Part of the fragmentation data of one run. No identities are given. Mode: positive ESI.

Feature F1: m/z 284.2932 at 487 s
major (over 20%) | 85.102, 128.155, 128.917, 151.123, 164.923, 167.144, 183.210, 186.112, 201.117, 216.926, 220.871, 225.166, 225.236, 238.172, 281.919, 282.214, 282.276, 284.291

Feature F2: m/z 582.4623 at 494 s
major (over 20%) | 97.101, 113.134, 118.068, 133.094, 134.087, 143.104, 155.055, 186.906, 191.145, 224.066, 236.841, 239.098, 239.151, 282.736, 289.168, 332.334, 376.946, 388.858, 414.982, 421.374, 465.203, 469.363, 516.402, 523.816, 525.332, 538.496, 561.972, 582.461

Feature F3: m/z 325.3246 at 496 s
major (over 20%) | 97.101, 103.076, 136.016, 186.116, 192.865, 209.085, 211.232, 213.173, 217.907, 235.174, 249.000, 257.036, 261.897, 284.159, 284.233, 302.919, 308.289, 323.305, 325.321
minor (up to 20%) | 147.825, 155.114, 171.895, 198.225, 227.772, 240.087, 241.132, 243.897

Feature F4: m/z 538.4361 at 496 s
major (over 20%) | 133.087, 148.983, 151.148, 155.053, 162.913, 175.022, 178.113, 184.892, 189.153, 192.139, 195.133, 207.965, 219.183, 226.954, 251.091, 321.864, 470.800, 492.352, 493.435, 502.956, 512.678, 521.444, 538.438
minor (up to 20%) | 360.327, 449.372, 493.404, 513.281, 536.828

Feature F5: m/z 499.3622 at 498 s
major (over 20%) | 499.361
minor (up to 20%) | 116.078, 134.091, 155.055, 176.168, 177.106, 184.981, 205.102, 216.126, 226.947, 239.123, 239.151, 251.961, 282.272, 284.853, 309.169, 311.010, 315.130, 316.773, 388.324, 398.190, 407.118, 429.295, 452.699, 455.198, 457.258, 464.805, 497.269

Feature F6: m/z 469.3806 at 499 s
major (over 20%) | 116.055, 151.092, 210.058, 219.177, 262.924, 268.981, 283.114, 287.173, 291.960, 298.131, 411.321, 427.299, 429.299, 434.190, 435.479, 444.651, 449.401, 467.208, 467.374, 469.383
minor (up to 20%) | 239.166, 383.299, 427.246, 430.404, 463.961, 466.452, 467.513, 467.870

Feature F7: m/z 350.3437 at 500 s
major (over 20%) | 350.343
minor (up to 20%) | 95.084, 96.927, 107.965, 121.106, 132.988, 137.126, 139.143, 177.161, 184.165, 184.878, 197.146, 202.098, 207.175, 225.198, 253.091, 253.228, 255.241, 267.252, 291.152, 292.201, 303.303, 304.263, 308.348, 320.150, 321.320, 322.310, 348.239

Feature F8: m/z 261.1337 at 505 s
major (over 20%) | 149.102, 180.877, 201.006, 202.107, 261.134
minor (up to 20%) | 80.944, 135.127, 160.079, 169.092, 171.008, 183.093, 185.100, 207.169

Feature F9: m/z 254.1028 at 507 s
major (over 20%) | 112.074, 139.995, 172.098, 194.120, 235.108, 254.101
minor (up to 20%) | 115.962, 173.099, 211.117, 214.126, 231.938, 239.154, 242.065

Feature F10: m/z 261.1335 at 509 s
major (over 20%) | 261.134
minor (up to 20%) | 90.973, 170.820, 175.116, 176.044, 193.868, 217.136, 219.094, 220.870, 242.124, 245.106

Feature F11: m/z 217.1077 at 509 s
major (over 20%) | 90.981, 155.067, 158.080, 176.099, 217.110
minor (up to 20%) | 189.848

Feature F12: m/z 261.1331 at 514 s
major (over 20%) | 80.951, 142.064, 166.001, 169.089, 186.110, 202.975, 218.144, 220.060, 259.063, 261.135
minor (up to 20%) | 145.082, 155.052, 164.926, 214.987, 220.184, 257.191, 259.133

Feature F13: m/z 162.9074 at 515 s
major (over 20%) | 106.067, 147.089

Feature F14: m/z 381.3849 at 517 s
major (over 20%) | 109.100, 127.037, 166.162, 181.161, 184.897, 203.057, 208.206, 213.192, 226.971, 231.020, 240.230, 282.853, 299.027, 308.315, 320.326, 321.318, 336.365, 337.234, 337.332, 338.253, 338.346, 339.018, 339.168, 339.809, 348.302, 379.341, 379.370, 381.387

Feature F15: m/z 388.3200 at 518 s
major (over 20%) | 388.319
minor (up to 20%) | 80.949, 125.031, 131.074, 142.973, 147.989, 149.025, 151.126, 165.013, 167.033, 168.807, 184.886, 197.193, 219.972, 254.148, 273.137, 276.271, 279.170, 315.909, 319.318, 320.870, 329.231, 342.315, 343.316, 344.317, 349.200, 366.880, 373.271

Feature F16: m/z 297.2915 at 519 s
major (over 20%) | 111.115, 121.916, 138.029, 139.147, 154.063, 172.028, 184.897, 213.192, 233.912, 240.110, 242.055, 252.872, 253.224, 255.237, 256.260, 257.252, 258.244, 262.256, 269.113, 279.170, 283.184, 297.292
minor (up to 20%) | 211.003

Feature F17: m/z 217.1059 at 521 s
major (over 20%) | 217.106
minor (up to 20%) | 91.103, 139.152, 145.065, 179.069, 193.973, 201.115

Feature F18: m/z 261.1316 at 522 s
major (over 20%) | 261.132
minor (up to 20%) | 112.937, 134.017, 161.103, 170.119, 175.982, 190.091, 238.885

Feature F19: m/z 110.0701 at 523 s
major (over 20%) | 97.008, 99.512, 108.517, 110.071

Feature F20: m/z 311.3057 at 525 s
major (over 20%) | 131.071, 173.067, 197.072, 229.147, 239.145, 243.846, 269.309, 294.236, 309.212, 311.306
minor (up to 20%) | 125.133, 150.105, 158.970, 185.887, 196.977, 197.142, 242.856, 266.286, 269.110, 271.263, 273.189, 292.258, 309.290

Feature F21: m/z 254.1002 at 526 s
major (over 20%) | 133.082, 133.173, 152.095, 172.095, 173.098, 189.116, 197.089, 212.963, 213.116, 214.114, 226.016, 237.137, 239.152, 254.104
minor (up to 20%) | 175.108, 236.925, 238.179

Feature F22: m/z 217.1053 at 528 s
major (over 20%) | 80.947, 90.974, 133.929, 148.003, 148.936, 159.093, 175.118, 217.105
minor (up to 20%) | 161.113, 180.804

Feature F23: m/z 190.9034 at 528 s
major (over 20%) | 80.959, 108.942, 130.085, 131.085, 132.097, 150.074, 190.900

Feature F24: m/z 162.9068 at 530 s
major (over 20%) | 101.964, 114.953, 116.067, 162.905
minor (up to 20%) | 116.981

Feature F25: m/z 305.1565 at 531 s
major (over 20%) | 85.099, 158.962, 162.910, 200.861, 220.077, 262.098, 289.237, 305.154
minor (up to 20%) | 107.964, 133.143, 135.001, 162.930, 203.989, 207.122, 227.054, 239.287, 250.201, 258.195, 260.921, 264.123, 280.899, 303.139

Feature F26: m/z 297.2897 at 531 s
major (over 20%) | 89.061, 92.986, 97.105, 117.955, 144.084, 161.017, 163.039, 184.891, 188.029, 195.120, 217.184, 225.197, 252.881, 256.266, 262.146, 297.292
minor (up to 20%) | 94.063, 188.902, 189.031, 201.097, 202.900, 210.887, 221.081, 250.859, 253.228, 255.147, 256.145, 270.926

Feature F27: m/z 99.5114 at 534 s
major (over 20%) | 78.998, 99.513
minor (up to 20%) | 84.133

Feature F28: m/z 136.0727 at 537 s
major (over 20%) | 96.079, 117.961, 119.063, 119.873, 136.074
minor (up to 20%) | 117.989

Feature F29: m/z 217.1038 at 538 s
major (over 20%) | 80.944, 93.070, 217.104
minor (up to 20%) | 80.888, 90.970, 176.185, 182.081, 201.148

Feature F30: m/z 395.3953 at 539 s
major (over 20%) | 82.943, 109.101, 141.027, 175.107, 179.174, 185.096, 186.114, 197.083, 225.116, 225.874, 226.927, 227.989, 252.271, 257.116, 281.101, 302.245, 309.327, 321.351, 323.318, 329.178, 330.243, 344.898, 350.380, 351.371, 366.223, 372.989, 377.321, 393.382

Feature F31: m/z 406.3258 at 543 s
major (over 20%) | 406.325
minor (up to 20%) | 90.981, 107.968, 115.074, 140.041, 184.884, 200.958, 202.853, 208.944, 212.071, 221.171, 222.198, 238.898, 239.079, 260.101, 272.828, 305.157, 308.322, 337.073, 340.245, 347.196, 360.318, 361.330, 364.382, 365.362, 395.735, 404.244, 404.290

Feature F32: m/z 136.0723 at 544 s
major (over 20%) | 110.081, 136.076

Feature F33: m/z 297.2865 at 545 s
major (over 20%) | 228.961, 241.931, 297.289
minor (up to 20%) | 90.973, 92.979, 97.100, 123.114, 124.084, 143.116, 145.123, 152.110, 156.121, 171.161, 172.085, 172.830, 184.889, 188.865, 195.116, 212.108, 238.906, 250.881, 252.879, 252.904, 282.205

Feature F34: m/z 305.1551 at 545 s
major (over 20%) | 305.155
minor (up to 20%) | 80.944, 87.118, 107.963, 138.904, 147.120, 149.109, 156.119, 160.978, 166.096, 189.127, 193.022, 200.966, 206.965, 209.099, 223.126, 228.128, 231.099, 243.207, 243.952, 247.126, 264.883, 270.220, 274.749, 303.100, 303.141

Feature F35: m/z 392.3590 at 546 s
major (over 20%) | 80.947, 110.095, 138.020, 165.924, 179.879, 180.867, 182.904, 184.878, 190.898, 194.982, 195.116, 203.048, 226.956, 241.239, 267.114, 272.962, 309.150, 317.125, 322.251, 324.271, 332.960, 337.266, 337.346, 349.276, 349.358, 375.334, 377.333, 392.358

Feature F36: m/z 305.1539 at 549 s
major (over 20%) | 305.153
minor (up to 20%) | 140.898, 162.989, 167.036, 184.883, 204.081, 207.123, 222.118, 241.885, 279.977, 281.900, 298.913, 303.142

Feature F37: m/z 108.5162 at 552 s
major (over 20%) | 99.376

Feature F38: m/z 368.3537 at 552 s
major (over 20%) | 123.114, 146.068, 149.139, 151.148, 153.122, 175.143, 190.898, 199.175, 204.075, 235.182, 236.914, 241.088, 249.994, 251.219, 268.247, 274.835, 301.922, 302.195, 313.181, 329.241, 335.217, 340.887, 349.170, 349.352, 366.302, 366.362, 366.400, 368.353

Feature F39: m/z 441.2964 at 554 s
major (over 20%) | 161.021, 166.083, 167.984, 180.082, 181.030, 184.886, 208.886, 224.081, 224.206, 227.966, 234.886, 242.938, 289.079, 294.294, 300.948, 329.209, 333.351, 338.333, 344.232, 351.347, 372.146, 376.219, 393.338, 393.376, 400.209, 401.340, 411.380, 439.360

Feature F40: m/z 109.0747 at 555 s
major (over 20%) | 83.408, 93.041, 109.075

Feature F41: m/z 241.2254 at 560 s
major (over 20%) | 112.044, 139.071, 141.071, 187.083, 198.221, 226.145, 238.985, 241.229
minor (up to 20%) | 90.976, 195.133, 223.151, 239.086

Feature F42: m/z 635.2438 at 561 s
major (over 20%) | 144.072, 216.922, 221.094, 224.090, 225.163, 233.044, 243.940, 251.090, 255.079, 292.106, 296.937, 304.797, 313.004, 348.944, 359.307, 405.838, 437.210, 469.315, 510.274, 522.431, 549.237, 575.206, 592.548, 593.260, 631.468, 633.410, 633.459, 635.247

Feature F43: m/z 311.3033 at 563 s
major (over 20%) | 101.068, 175.038, 179.091, 184.885, 199.181, 226.949, 238.254, 243.945, 309.333, 311.306
minor (up to 20%) | 90.977, 99.956, 107.001, 116.042, 129.097, 142.900, 158.987, 174.015, 213.925, 221.192, 243.856, 256.070, 269.098, 269.294, 287.149, 294.234, 301.249, 309.291

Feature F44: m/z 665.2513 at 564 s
major (over 20%) | 124.082, 158.959, 216.919, 250.882, 292.116, 294.319, 294.933, 322.113, 354.886, 369.891, 383.134, 388.955, 397.217, 430.917, 466.017, 491.168, 495.254, 524.866, 549.228, 551.304, 591.361, 595.499, 621.253, 622.249, 661.636, 662.844, 663.427, 665.252

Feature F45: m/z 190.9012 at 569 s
major (over 20%) | 80.948, 131.084, 163.089, 164.109

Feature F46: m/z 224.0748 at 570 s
major (over 20%) | 82.944, 97.098, 124.074, 143.963, 152.043, 158.964, 163.105, 167.995, 224.074
minor (up to 20%) | 113.962, 168.122

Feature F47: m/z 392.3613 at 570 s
major (over 20%) | 90.975, 98.104, 107.964, 150.085, 155.117, 158.963, 159.062, 224.076, 224.243, 225.071, 255.051, 261.106, 266.129, 273.141, 298.805, 302.238, 308.128, 324.015, 328.057, 348.307, 349.360, 350.265, 350.352, 375.342, 376.278, 389.878, 390.336, 392.360

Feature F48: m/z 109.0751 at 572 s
major (over 20%) | 79.431, 109.075

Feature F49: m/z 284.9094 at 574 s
major (over 20%) | 80.944, 82.941, 90.975, 123.114, 125.070, 140.150, 148.933, 158.962, 182.890, 194.085, 216.919, 217.081, 218.081, 218.140, 218.910, 225.086, 226.134, 226.200, 235.894, 239.155, 244.149, 254.109, 268.199, 279.913, 283.115
minor (up to 20%) | 188.110, 216.200, 266.123

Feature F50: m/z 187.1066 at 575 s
major (over 20%) | 105.020, 118.963, 119.976, 127.093, 127.971, 129.095, 131.969, 134.939, 142.108, 145.954, 146.960, 163.962, 173.095
minor (up to 20%) | 160.178

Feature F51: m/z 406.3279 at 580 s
major (over 20%) | 117.088, 134.987, 156.946, 195.128, 280.069, 306.251, 360.316, 370.042, 406.328
minor (up to 20%) | 140.970, 150.095, 167.075, 178.114, 197.128, 202.993, 208.885, 219.181, 238.894, 248.863, 271.980, 283.049, 288.034, 313.066, 361.317, 362.925, 365.399, 366.323, 404.240

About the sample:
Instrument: maXis
Study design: Skin swabs from Hadza people and from chimpanzees, plus environmental items such as repellents, were profiled by untargeted LC-MS/MS. The design compares skin of different body sites and species against control blanks.
Run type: blank
Method: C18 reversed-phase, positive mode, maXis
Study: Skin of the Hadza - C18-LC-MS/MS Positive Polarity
